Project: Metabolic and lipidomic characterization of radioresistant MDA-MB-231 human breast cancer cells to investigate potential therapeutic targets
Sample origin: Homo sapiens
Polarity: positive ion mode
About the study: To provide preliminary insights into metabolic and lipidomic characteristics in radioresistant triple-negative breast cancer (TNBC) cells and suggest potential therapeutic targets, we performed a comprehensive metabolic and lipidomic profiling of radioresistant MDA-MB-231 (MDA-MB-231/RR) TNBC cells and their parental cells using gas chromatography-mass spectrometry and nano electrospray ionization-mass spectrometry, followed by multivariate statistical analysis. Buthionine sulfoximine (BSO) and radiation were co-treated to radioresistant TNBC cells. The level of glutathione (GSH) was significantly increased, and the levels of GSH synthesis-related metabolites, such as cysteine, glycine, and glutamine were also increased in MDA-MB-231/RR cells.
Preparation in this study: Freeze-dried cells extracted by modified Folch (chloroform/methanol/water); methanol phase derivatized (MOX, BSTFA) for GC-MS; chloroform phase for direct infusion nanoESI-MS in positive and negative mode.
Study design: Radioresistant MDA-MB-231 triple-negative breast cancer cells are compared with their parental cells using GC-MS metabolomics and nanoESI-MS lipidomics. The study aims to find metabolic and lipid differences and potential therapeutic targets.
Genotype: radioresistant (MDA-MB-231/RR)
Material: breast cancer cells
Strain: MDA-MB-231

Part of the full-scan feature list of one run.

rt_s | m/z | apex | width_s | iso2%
107 | 984.9 | 2.3e4 | 4 | -
107 | 616.9 | 2.2e4 | 9 | -
107 | 613.9 | 2.2e4 | 3 | -
107 | 522.4 | 2.1e4 | 2 | -
107 | 706.7 | 2.1e4 | 5 | -
107 | 1038.7 | 2.1e4 | 3 | -
107 | 960.0 | 2.1e4 | 7 | -
107 | 897.1 | 2.0e4 | 2 | -
107 | 578.1 | 4.3e4 | 3 | -
107 | 504.6 | 2.1e4 | 3 | -
107 | 842.5 | 2.1e4 | 1 | -
107 | 627.8 | 2.7e4 | 5 | -
107 | 600.7 | 2.3e4 | 4 | -
107 | 594.7 | 4.4e4 | 1 | -
107 | 579.2 | 3.7e4 | 6 | -
107 | 813.1 | 2.1e4 | 2 | -
107 | 1044.3 | 2.0e4 | 1 | -
107 | 813.6 | 2.0e4 | 8 | -
107 | 746.7 | 2.7e4 | 1 | -
107 | 768.1 | 2.5e4 | 2 | -
107 | 748.4 | 2.4e4 | 12 | -
107 | 750.3 | 2.3e4 | 9 | -
107 | 537.3 | 2.2e4 | 7 | -
107 | 1041.7 | 2.0e4 | 1 | -
108 | 834.0 | 2.6e4 | 3 | -
108 | 825.1 | 2.5e4 | 10 | -
108 | 579.6 | 2.1e4 | 1 | -
108 | 638.9 | 2.0e4 | 9 | -
108 | 795.6 | 2.0e4 | 7 | -
108 | 820.9 | 3.8e4 | 9 | -
108 | 985.3 | 3.3e4 | 4 | -
108 | 790.0 | 2.6e4 | 5 | -
108 | 565.2 | 2.5e4 | 1 | -
108 | 639.1 | 2.3e4 | 3 | -
108 | 564.0 | 2.2e4 | 1 | -
108 | 642.9 | 2.1e4 | 8 | -
108 | 1058.4 | 2.0e4 | 3 | -
108 | 590.7 | 2.6e4 | 4 | -
108 | 748.4 | 2.6e4 | 12 | -
108 | 623.8 | 2.6e4 | 2 | -
